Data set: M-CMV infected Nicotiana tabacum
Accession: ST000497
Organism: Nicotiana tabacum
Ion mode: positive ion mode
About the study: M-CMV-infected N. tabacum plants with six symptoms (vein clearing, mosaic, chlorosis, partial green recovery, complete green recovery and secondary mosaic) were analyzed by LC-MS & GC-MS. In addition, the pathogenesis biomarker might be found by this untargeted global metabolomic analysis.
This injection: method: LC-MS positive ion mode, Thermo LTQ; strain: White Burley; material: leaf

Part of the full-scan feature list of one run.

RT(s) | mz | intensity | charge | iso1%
332 | 546.5 | 2.9e4 | - | -
332 | 963.9 | 2.5e4 | 1 | 83
332 | 328.4 | 2.2e4 | - | -
332 | 507.6 | 2.1e4 | - | -
332 | 423.3 | 2.1e4 | - | -
332 | 684.7 | 1.9e4 | - | -
332 | 674.5 | 1.8e4 | 1 | 68
332 | 843.5 | 6.9e4 | - | -
332 | 880.9 | 5.9e4 | - | -
332 | 877.8 | 4.7e4 | 1 | 72
332 | 691.7 | 4.7e4 | 1 | 47
332 | 521.6 | 4.4e4 | - | -
332 | 326.3 | 4.3e4 | - | -
332 | 376.5 | 3.9e4 | - | -
332 | 502.6 | 3.7e4 | - | -
332 | 719.3 | 3.6e4 | 1 | 48
332 | 686.1 | 3.4e4 | - | -
332 | 839.6 | 3.4e4 | - | -
332 | 851.8 | 3.0e4 | - | -
332 | 715.7 | 3.0e4 | - | -
332 | 463.4 | 2.8e4 | - | -
332 | 419.4 | 2.7e4 | - | -
332 | 774.8 | 2.6e4 | - | -
332 | 414.3 | 2.6e4 | 1 | 41
332 | 458.4 | 2.3e4 | - | -
332 | 294.4 | 2.3e4 | - | -
332 | 239.2 | 1.9e4 | - | -
332 | 228.3 | 1.8e4 | - | -
332 | 420.4 | 1.7e4 | - | -
333 | 601.5 | 4.5e4 | - | -
333 | 842.5 | 4.5e4 | - | -
333 | 817.7 | 3.3e4 | - | -
333 | 373.5 | 2.3e4 | - | -
333 | 815.7 | 2.3e4 | - | -
333 | 369.6 | 2.1e4 | - | -
333 | 423.5 | 2.0e4 | - | -
333 | 347.1 | 2.0e4 | - | -
333 | 816.7 | 1.9e4 | - | -
333 | 774.0 | 1.6e4 | - | -
333 | 352.3 | 5.8e4 | - | -
333 | 172.2 | 5.5e4 | 1 | 15
333 | 779.9 | 4.4e4 | 1 | 68
333 | 478.5 | 2.2e4 | - | -
334 | 703.7 | 6.2e4 | - | -
334 | 539.6 | 4.0e4 | - | -
334 | 353.5 | 2.9e4 | - | -
334 | 374.6 | 2.6e4 | - | -
334 | 998.1 | 1.8e4 | - | -
334 | 745.1 | 4.6e4 | - | -
334 | 905.0 | 4.2e4 | - | -
334 | 640.6 | 1.6e4 | - | -
335 | 759.3 | 6.0e4 | 1 | 69
335 | 856.6 | 2.3e4 | - | -
335 | 758.2 | 6.9e4 | - | -
335 | 761.2 | 4.2e4 | - | -
335 | 747.7 | 4.2e4 | 1 | 68
335 | 719.8 | 3.5e4 | - | -
335 | 393.3 | 3.4e4 | - | -
335 | 720.8 | 2.9e4 | - | -
335 | 714.3 | 2.5e4 | - | -
335 | 980.8 | 2.2e4 | - | -
336 | 838.4 | 2.7e4 | - | -
336 | 495.0 | 2.2e4 | - | -
336 | 271.4 | 6.8e4 | - | -
336 | 845.8 | 6.7e4 | 1 | 78
336 | 866.8 | 4.8e4 | 1 | 68
336 | 729.6 | 3.4e4 | 1 | 68
336 | 278.4 | 3.0e4 | - | -
336 | 255.2 | 2.8e4 | - | -
336 | 920.8 | 2.2e4 | - | -
336 | 994.9 | 1.8e4 | - | -
336 | 938.4 | 1.7e4 | - | -
337 | 789.8 | 7.2e4 | 1 | 51
337 | 333.3 | 7.0e4 | - | -
337 | 903.9 | 6.0e4 | - | -
337 | 825.8 | 5.7e4 | - | -
337 | 849.7 | 5.6e4 | 1 | 61
337 | 627.9 | 5.5e4 | - | -
337 | 798.5 | 5.0e4 | - | -
337 | 854.0 | 4.9e4 | - | -
337 | 889.8 | 4.4e4 | 1 | 66
337 | 431.6 | 4.4e4 | - | -
337 | 818.8 | 4.2e4 | 1 | 76
337 | 827.7 | 4.2e4 | - | -
337 | 315.3 | 4.2e4 | - | -
337 | 227.0 | 4.1e4 | - | -
337 | 787.8 | 4.1e4 | - | -
337 | 712.4 | 4.0e4 | 1 | 56
337 | 522.6 | 3.9e4 | - | -
337 | 794.6 | 3.9e4 | - | -
337 | 788.7 | 3.7e4 | - | -
337 | 426.3 | 3.6e4 | - | -
337 | 725.7 | 3.1e4 | 1 | 59
337 | 841.7 | 3.1e4 | - | -
337 | 395.4 | 3.0e4 | - | -
337 | 842.9 | 2.8e4 | - | -
337 | 793.7 | 2.7e4 | - | -
337 | 836.9 | 2.6e4 | - | -
337 | 210.2 | 2.6e4 | - | -
337 | 923.0 | 2.6e4 | - | -
